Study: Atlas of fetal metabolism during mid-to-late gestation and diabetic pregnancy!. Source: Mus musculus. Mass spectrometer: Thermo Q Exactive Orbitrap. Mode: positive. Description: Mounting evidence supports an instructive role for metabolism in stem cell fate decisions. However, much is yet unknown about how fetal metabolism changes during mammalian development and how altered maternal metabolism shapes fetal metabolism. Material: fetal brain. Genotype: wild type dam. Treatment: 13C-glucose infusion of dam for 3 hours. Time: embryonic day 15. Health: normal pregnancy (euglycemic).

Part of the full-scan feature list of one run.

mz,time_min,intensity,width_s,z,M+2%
240.1693,3.91,1.4e4,61,-,-
166.1418,3.97,1.8e5,22,-,-
166.1061,3.97,1.6e5,19,1,-
166.1111,3.97,1.6e5,16,-,-
166.0272,3.97,1.4e5,13,1,-
413.1216,3.97,7.3e4,45,-,-
118.0649,3.97,6.1e4,22,-,-
190.0855,3.97,5.8e4,22,-,-
166.1139,3.97,4.9e4,26,-,-
355.0914,3.97,4.6e4,19,-,-
149.0801,3.97,4.3e4,38,-,-
114.0703,3.97,3.7e4,26,-,-
114.0804,3.97,3.6e4,26,-,-
333.1097,3.97,3.4e4,19,-,-
152.0561,3.97,3.4e4,35,-,-
437.1673,3.97,3.0e4,26,-,-
383.1792,3.97,2.5e4,19,-,-
91.0537,3.97,2.4e4,29,-,-
144.0803,3.97,2.3e4,29,-,-
262.1918,3.97,2.2e4,32,-,-
221.1477,3.97,2.0e4,45,-,-
107.0490,3.97,2.0e4,22,-,-
300.2880,3.97,1.7e4,29,-,-
117.0656,3.97,1.4e4,64,-,-
728.5174,3.97,1.2e4,29,-,-
166.0781,4.02,2.2e5,22,-,-
166.0798,4.02,2.0e5,22,-,-
228.2311,4.02,1.8e5,41,-,-
166.0929,4.02,1.6e5,25,-,-
331.1633,4.02,1.6e5,19,1,-
404.2159,4.02,1.4e5,25,1,8
212.1269,4.02,1.3e5,71,-,-
212.0836,4.02,1.2e5,141,-,-
167.0829,4.02,1.2e5,22,-,-
166.0914,4.02,1.0e5,29,-,-
188.0673,4.02,9.9e4,19,-,-
212.0858,4.02,9.5e4,134,-,-
103.0542,4.02,8.8e4,22,-,-
181.0520,4.02,8.8e4,35,-,-
166.0565,4.02,7.9e4,16,-,-
210.0494,4.02,7.9e4,26,-,-
166.0950,4.02,7.3e4,25,-,-
149.0592,4.02,7.0e4,22,-,-
166.1438,4.02,6.9e4,29,-,-
215.0934,4.02,5.9e4,141,-,-
131.0487,4.02,5.4e4,22,-,-
326.1441,4.02,4.7e4,29,-,-
472.1788,4.02,4.1e4,19,-,-
212.0516,4.02,3.9e4,29,-,-
207.1121,4.02,3.7e4,19,-,-
336.1902,4.02,3.5e4,29,-,-
548.2937,4.02,2.7e4,29,-,-
77.0382,4.02,2.7e4,16,-,-
204.0412,4.02,2.5e4,19,-,-
327.1535,4.02,2.4e4,16,-,-
212.0776,4.02,2.3e4,118,-,-
346.1299,4.02,2.2e4,16,-,-
320.0948,4.02,1.7e4,32,-,-
357.1637,4.02,1.6e4,16,-,-
158.1380,4.02,1.6e4,22,-,-
216.0654,4.02,1.6e4,51,-,-
225.1221,4.02,1.4e4,51,-,-
517.1999,4.02,1.4e4,22,-,-
269.1481,4.02,1.2e4,16,-,-
169.0852,4.02,1.2e4,29,-,-
120.0653,4.07,9.0e4,54,-,-
227.1378,4.07,5.6e4,39,-,-
316.1603,4.07,3.2e4,134,-,-
154.9895,4.07,3.2e4,109,-,-
352.1219,4.07,3.1e4,38,-,-
138.0544,4.07,2.8e4,38,-,-
244.0623,4.07,2.7e4,25,-,-
203.1019,4.07,2.5e4,106,-,-
148.1327,4.07,1.9e4,13,-,-
278.1858,4.07,1.9e4,41,-,-
164.0735,4.07,1.8e4,19,-,-
175.1070,4.07,1.7e4,90,-,-
301.1379,4.07,1.6e4,19,-,-
254.1222,4.07,1.5e4,25,-,-
374.1035,4.07,1.4e4,19,-,-
118.0683,4.07,1.2e4,35,-,-
166.0634,4.12,1.9e5,22,-,-
229.1536,4.12,1.7e5,48,-,-
212.0625,4.12,1.1e5,26,-,-
184.1171,4.12,9.1e4,32,-,-
382.1984,4.12,5.2e4,108,-,-
478.1441,4.12,3.0e4,32,-,-
245.0757,4.12,2.7e4,26,-,-
150.0756,4.12,2.4e4,32,-,-
274.1745,4.12,2.3e4,52,-,-
302.1582,4.12,2.2e4,16,-,-
167.0364,4.12,2.1e4,26,-,-
178.0854,4.12,1.9e4,29,-,-
171.0874,4.12,1.6e4,54,-,-
421.1353,4.12,1.5e4,22,-,-
270.1798,4.12,1.4e4,61,-,-
104.0424,4.12,1.1e4,22,-,-
119.0700,4.18,7.1e4,22,-,-
258.0798,4.18,4.9e4,22,-,-
212.1755,4.18,4.9e4,41,-,-
